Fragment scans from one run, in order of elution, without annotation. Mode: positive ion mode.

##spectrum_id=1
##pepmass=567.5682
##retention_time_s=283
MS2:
565.3656 [100]
564.3187 [59]
563.9029 [39]
177.0556 [30]
167.1471 [29]
435.0013 [29]
377.2240 [28]
144.8541 [26]
483.2566 [26]
163.0387 [25]
381.2306 [25]
530.1985 [24]
307.1502 [24]
420.9771 [24]
227.1296 [23]
322.1461 [23]
354.7562 [23]
365.3047 [23]
549.3251 [23]
565.2985 [23]
305.2074 [22]
341.1059 [22]
544.6269 [22]
123.0897 [22]
151.0741 [22]
261.1109 [22]
351.1787 [22]
509.2694 [22]

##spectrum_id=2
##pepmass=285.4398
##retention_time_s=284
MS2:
240.2315 [100]
121.0977 [38]
173.0034 [31]
247.2360 [29]
186.8177 [28]
227.1174 [26]
263.2531 [26]
141.9589 [25]
257.2474 [23]
283.1448 [23]
244.2420 [22]
103.1183 [22]
242.9160 [22]
112.0822 [21]
209.1622 [21]
241.2350 [20]
283.2411 [20]
107.8943 [19]
143.0682 [19]
192.0042 [19]
260.1244 [19]
236.1810 [18]
191.0321 [16]
279.0108 [16]
165.0467 [16]
245.9023 [14]
242.2497 [9]
129.9963 [5]

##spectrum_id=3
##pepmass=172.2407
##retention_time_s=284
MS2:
107.0836 [100]
112.9539 [87]
151.9998 [83]
125.1333 [77]
89.0517 [69]
130.0054 [67]
155.1039 [44]
98.9960 [33]

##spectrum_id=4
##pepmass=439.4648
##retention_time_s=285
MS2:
201.0435 [100]
254.1097 [79]
379.1341 [79]
218.0483 [77]
385.1671 [76]
437.2103 [76]
378.2977 [74]
406.2743 [71]
362.1271 [70]
217.1091 [67]
114.1048 [65]
171.1003 [65]
348.0596 [64]
185.1159 [61]
190.1362 [61]
408.9377 [59]
181.1202 [58]
125.0685 [56]
111.0416 [55]
437.2799 [55]
337.0231 [53]
408.1092 [53]
135.0765 [50]
188.1713 [50]
400.1930 [47]
373.2372 [44]
356.1729 [41]
359.2815 [41]

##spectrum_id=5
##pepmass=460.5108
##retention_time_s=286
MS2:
365.8390 [100]
255.1575 [93]
153.0708 [89]
433.1963 [87]
136.9003 [77]
151.1126 [75]
441.2530 [74]
133.0996 [72]
423.2935 [72]
429.1102 [72]
221.1532 [69]
443.2524 [69]
423.2305 [67]
377.1994 [66]
399.2979 [66]
125.0551 [64]
189.1087 [64]
280.1080 [64]
443.3435 [64]
458.1880 [64]
421.1634 [61]
240.1324 [59]
345.1812 [59]
442.3176 [59]
165.8474 [57]
271.1482 [57]
337.2130 [57]
165.0923 [54]

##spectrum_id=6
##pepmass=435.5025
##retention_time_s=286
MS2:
433.2529 [100]
433.1839 [29]
415.2307 [26]
161.0927 [22]
124.0758 [21]
199.1194 [21]
265.0991 [20]
319.1804 [20]
415.2618 [18]
299.1705 [18]
418.2325 [18]
267.1603 [17]
296.9102 [17]
173.9595 [16]
273.9448 [16]
394.3275 [16]
145.0572 [16]
335.1882 [16]
221.0733 [16]
257.9621 [15]
335.1299 [15]
128.1469 [15]
387.2082 [15]
398.0901 [14]
232.1036 [14]
377.2264 [14]
406.2261 [14]
249.1417 [13]

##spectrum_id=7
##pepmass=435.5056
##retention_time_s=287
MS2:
433.2517 [100]
241.0890 [93]
317.1794 [87]
433.1670 [85]
353.2310 [83]
245.1439 [80]
321.1990 [80]
390.1854 [75]
399.2539 [75]
131.0871 [73]
272.1527 [70]
161.0118 [68]
284.1484 [68]
399.2817 [68]
261.1451 [67]
415.2507 [67]
229.1362 [62]
418.0979 [60]
244.0609 [58]
365.1890 [58]
317.1252 [57]
397.1852 [57]
279.1595 [53]
333.8814 [53]
417.2683 [52]
374.1909 [50]
266.3282 [48]
277.1717 [47]

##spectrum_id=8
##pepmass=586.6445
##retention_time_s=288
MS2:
584.3084 [100]
350.6927 [95]
271.1657 [89]
582.3107 [78]
453.2436 [77]
474.9709 [75]
415.1414 [73]
498.2633 [73]
584.3528 [73]
415.2387 [70]
419.2380 [68]
552.6129 [68]
381.1979 [67]
583.8346 [67]
183.0291 [64]
247.0543 [64]
267.1765 [64]
571.3148 [64]
127.1150 [63]
137.0586 [63]
254.1413 [63]
575.3502 [63]
133.0950 [62]
305.1714 [62]
563.8345 [62]
575.8180 [62]
572.3425 [60]
223.0985 [59]

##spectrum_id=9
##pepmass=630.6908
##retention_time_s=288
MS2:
628.3528 [100]
627.8704 [94]
627.3411 [79]
504.1926 [74]
595.3519 [73]
177.1056 [70]
335.1043 [70]
589.1779 [70]
463.7844 [69]
523.2688 [69]
580.5211 [68]
188.1057 [66]
343.1545 [64]
391.2790 [64]
349.1592 [61]
545.2239 [61]
571.3195 [59]
147.9738 [56]
387.2237 [56]
435.2652 [56]
629.1531 [55]
262.1687 [54]
384.2381 [54]
598.8575 [54]
485.1856 [53]
519.3164 [53]
305.2236 [51]
375.1770 [51]

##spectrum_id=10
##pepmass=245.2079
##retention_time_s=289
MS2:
165.0310 [100]
152.1196 [84]
207.1350 [84]
134.9678 [82]
133.0974 [80]
153.1250 [74]
227.1588 [74]
193.9940 [72]
200.0686 [72]
239.1652 [72]
152.9453 [70]
203.1055 [69]
217.1326 [69]
121.0996 [67]
93.0727 [66]
204.9928 [66]
188.0185 [64]
205.9797 [64]
166.1115 [61]
208.1729 [59]
126.0897 [57]
197.0377 [56]
139.8541 [51]
151.8792 [39]
164.0789 [38]
205.0868 [36]
161.1332 [15]

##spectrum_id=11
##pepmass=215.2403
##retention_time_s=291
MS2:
193.1167 [100]
105.0558 [94]
128.9863 [52]
174.9875 [49]
157.0128 [47]
199.1046 [46]
172.1015 [42]
213.1361 [37]
205.9685 [36]
181.0830 [31]
131.0874 [29]
211.0106 [28]
173.0791 [25]
165.0823 [15]
195.1099 [10]
164.9622 [9]

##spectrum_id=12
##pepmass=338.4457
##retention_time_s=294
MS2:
275.2049 [100]
293.1650 [90]
135.0791 [89]
191.0898 [73]
157.0977 [67]
259.0119 [67]
171.0955 [65]
153.1278 [64]
175.0718 [64]
207.0924 [64]
255.9978 [64]
295.0281 [64]
209.1506 [59]
302.2939 [57]
239.9725 [56]
125.0954 [54]
149.0921 [52]
244.9888 [52]
143.9787 [49]
301.1982 [49]
319.1797 [48]
192.7851 [46]

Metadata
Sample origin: Homo sapiens
Acquired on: maXis
Study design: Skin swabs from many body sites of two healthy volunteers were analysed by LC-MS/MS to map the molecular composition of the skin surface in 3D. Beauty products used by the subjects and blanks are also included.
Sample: extract: ethanol-water (1:1); method: electrospray ionization (positive), C18 reverse phase, maXis Impact; clinical group: healthy; material: skin swab
Project: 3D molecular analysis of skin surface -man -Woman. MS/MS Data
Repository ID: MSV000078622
